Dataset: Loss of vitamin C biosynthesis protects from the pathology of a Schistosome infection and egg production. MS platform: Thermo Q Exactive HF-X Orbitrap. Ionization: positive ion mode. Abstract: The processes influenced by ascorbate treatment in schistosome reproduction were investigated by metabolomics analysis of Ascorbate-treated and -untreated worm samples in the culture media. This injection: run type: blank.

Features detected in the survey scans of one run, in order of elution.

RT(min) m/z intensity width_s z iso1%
1.12 297.242 4.8e5 11 - -
1.12 585.336 4.8e5 7 - -
1.12 414.214 4.7e5 7 - -
1.12 714.535 4.4e5 7 - -
1.12 810.556 4.3e5 8 - -
1.12 458.346 4.2e5 7 - -
1.12 482.403 4.2e5 5 - -
1.12 163.075 4.2e5 11 - -
1.12 188.128 3.9e5 6 - -
1.12 239.105 3.9e5 8 - -
1.12 668.492 3.7e5 7 - -
1.12 496.419 3.7e5 8 - -
1.12 254.211 3.7e5 8 - -
1.14 137.096 9.1e5 15 - -
1.14 295.226 8.6e5 9 - -
1.14 586.377 8.4e5 9 - -
1.14 140.010 8.2e5 14 - -
1.14 630.403 8.1e5 10 - -
1.14 502.372 8.0e5 11 - -
1.14 343.187 7.6e5 8 - -
1.14 554.440 7.1e5 7 - -
1.14 109.064 6.9e5 14 - -
1.14 101.059 6.4e5 9 - -
1.14 248.058 6.3e5 8 - -
1.14 740.550 6.2e5 8 - -
1.14 127.111 6.1e5 11 - -
1.14 486.326 5.8e5 9 - -
1.14 237.184 5.6e5 8 - -
1.14 151.111 5.3e5 16 - -
1.14 278.159 4.9e5 10 - -
1.14 169.122 4.8e5 8 - -
1.14 744.510 4.6e5 9 - -
1.14 311.293 4.5e5 6 - -
1.14 392.253 3.8e5 8 - -
1.14 397.234 3.1e5 5 - -
1.16 113.059 9.0e5 11 - -
1.16 288.179 7.6e5 14 - -
1.16 133.101 6.7e5 16 - -
1.16 289.161 6.5e5 10 - -
1.16 519.137 6.1e5 9 - -
1.16 674.429 5.8e5 9 - -
1.16 146.980 5.6e5 11 - -
1.16 346.221 5.6e5 8 - -
1.16 166.079 5.6e5 11 - -
1.16 210.112 4.9e5 11 - -
1.16 425.156 4.9e5 6 - -
1.16 440.408 4.6e5 9 - -
1.16 307.262 3.7e5 7 - -
1.16 213.112 3.5e5 6 - -
1.16 89.059 3.0e5 6 - -
1.16 199.169 2.5e5 6 - -
1.17 167.106 8.5e5 14 - -
1.17 444.221 8.3e5 10 - -
1.17 432.258 8.3e5 8 - -
1.17 224.185 7.8e5 8 - -
1.17 83.049 7.3e5 14 - -
1.17 285.123 6.5e5 9 - -
1.17 181.122 6.5e5 9 - -
1.17 99.080 5.9e5 12 - -
1.17 265.106 5.8e5 12 - -
1.17 139.111 5.8e5 9 - -
1.17 175.148 5.7e5 14 - -
1.17 153.127 5.6e5 8 - -
1.17 256.263 5.6e5 8 - -
1.17 158.154 5.6e5 14 - -
1.17 790.556 5.4e5 6 - -
1.17 197.153 5.3e5 12 - -
1.17 127.075 5.1e5 12 - -
1.17 279.231 4.7e5 10 - -
1.17 250.177 4.7e5 8 - -
1.17 230.175 4.3e5 14 - -
1.17 159.116 2.7e5 9 - -
1.17 750.483 2.7e5 7 - -
1.19 165.091 9.0e5 7 - -
1.19 267.194 7.8e5 6 - -
1.19 332.206 7.3e5 11 - -
1.19 211.132 6.6e5 11 - -
1.19 354.336 6.4e5 9 - -
1.19 120.044 6.2e5 8 - -
1.19 485.358 6.2e5 11 - -
1.19 403.174 6.1e5 10 - -
1.19 267.179 5.2e5 7 - -
1.19 420.200 5.2e5 10 - -
1.19 283.262 4.7e5 9 - -
1.19 389.186 4.5e5 11 - -
1.19 207.138 4.0e5 10 - -
1.19 125.059 3.5e5 17 - -
1.19 90.055 3.1e5 10 - -
1.21 782.567 8.1e5 10 - -
1.21 313.162 7.2e5 9 - -
1.21 253.179 6.5e5 10 - -
1.21 167.083 6.5e5 11 - -
1.21 214.090 6.4e5 17 - -
1.21 229.141 6.3e5 7 - -
1.21 105.042 6.3e5 14 - -
1.21 186.112 6.1e5 8 - -
1.21 147.116 5.5e5 10 - -
1.21 209.117 5.2e5 11 - -
1.21 256.227 4.4e5 8 - -
1.21 600.392 4.3e5 9 - -
1.21 570.455 4.0e5 9 - -
1.21 533.338 3.8e5 7 - -
1.21 135.080 3.4e5 10 - -
1.23 166.070 9.1e5 6 - -
1.23 371.046 8.5e5 10 - -
1.23 419.167 7.5e5 9 - -
1.23 215.127 7.4e5 8 - -
1.23 84.081 7.3e5 14 - -
1.23 788.610 6.7e5 6 - -
1.23 227.164 6.3e5 10 - -
1.23 198.148 5.7e5 14 - -
1.23 372.346 5.1e5 12 - -
1.23 328.320 4.5e5 12 - -
1.23 79.054 4.1e5 12 - -
1.23 179.106 4.1e5 11 - -
1.23 171.138 3.6e5 10 - -
1.23 239.127 3.2e5 8 - -
1.25 190.086 7.9e5 10 - -
1.25 498.326 4.6e5 11 - -
1.25 128.107 4.4e5 14 - -
1.25 643.405 4.3e5 6 - -
1.25 144.102 3.1e5 10 - -
1.27 314.304 8.1e5 11 - -
1.27 200.164 7.5e5 10 - -
1.27 808.582 6.3e5 8 - -
1.27 342.336 5.7e5 9 - -
1.27 300.470 5.6e5 15 - -
1.27 106.065 5.5e5 17 - -
1.27 193.122 5.1e5 14 - -
1.27 247.097 5.0e5 5 - -
1.27 77.823 4.0e5 11 - -
1.29 244.153 9.3e5 5 - -
1.29 186.148 8.9e5 8 - -
1.29 588.357 8.4e5 6 - -
1.29 170.117 7.8e5 16 - -
1.29 165.031 7.6e5 5 - -
1.29 503.305 7.5e5 5 - -
1.29 729.588 7.2e5 6 - -
1.29 497.234 7.1e5 5 - -
1.29 374.216 7.1e5 14 - -
1.29 215.127 6.4e5 3 - -
1.29 104.107 6.3e5 7 - -
1.29 108.080 6.2e5 3 - -
1.29 227.127 6.1e5 14 - -
1.29 130.086 4.9e5 7 - -
1.29 77.812 4.5e5 14 - -
1.29 426.356 4.1e5 5 - -
1.31 480.342 8.8e5 3 - -
1.31 610.369 8.4e5 3 - -
1.31 508.338 7.1e5 3 - -
1.31 230.139 6.9e5 15 - -
1.33 151.096 5.5e5 19 - -
1.34 128.070 5.0e5 14 - -
1.34 159.112 3.8e5 3 - -
1.34 168.122 3.2e5 5 - -
1.34 145.133 2.7e5 15 - -
1.34 206.138 2.6e5 5 - -
1.34 227.174 2.6e5 6 - -
1.34 199.107 2.3e5 3 - -
1.34 251.149 2.0e5 5 - -
1.34 129.102 1.9e5 6 - -
1.34 105.074 1.6e5 10 - -
1.36 125.071 8.8e5 9 - -
1.36 102.055 3.0e5 5 - -
1.36 211.107 1.6e5 3 - -
1.36 144.065 1.3e5 10 - -
1.36 157.097 1.0e5 13 - -
1.38 268.103 2.4e5 25 - -
1.38 218.138 2.0e5 7 - -
1.38 113.071 1.9e5 21 - -
1.38 194.117 1.9e5 6 - -
1.38 232.061 1.8e5 11 - -
1.38 213.159 1.3e5 6 - -
1.38 88.039 6.9e4 10 - -
1.40 177.123 5.1e5 6 - -
1.40 213.123 4.1e5 23 - -
1.40 165.050 3.6e5 18 - -
1.40 125.107 2.9e5 10 - -
1.40 109.076 2.8e5 11 - -
1.40 332.330 2.8e5 7 - -
1.40 248.035 2.7e5 9 - -
1.40 123.080 2.1e5 8 - -
1.40 285.122 1.8e5 13 - -
1.40 191.179 1.7e5 5 - -
1.40 249.123 1.6e5 6 - -
1.40 701.408 1.6e5 5 - -
1.40 231.133 1.4e5 7 - -
1.40 246.206 1.4e5 9 - -
1.40 143.081 1.2e5 11 - -
1.40 169.097 9.8e4 9 - -
1.40 167.083 8.8e4 18 - -
1.40 434.311 8.4e4 23 - -
1.40 211.082 7.0e4 6 - -
1.42 721.504 4.6e5 7 - -
1.42 150.112 4.1e5 23 - -
1.42 181.028 3.1e5 14 - -
1.42 147.112 3.0e5 13 - -
1.42 126.055 2.5e5 11 - -
1.42 70.065 2.1e5 16 - -
1.42 115.086 2.0e5 14 - -
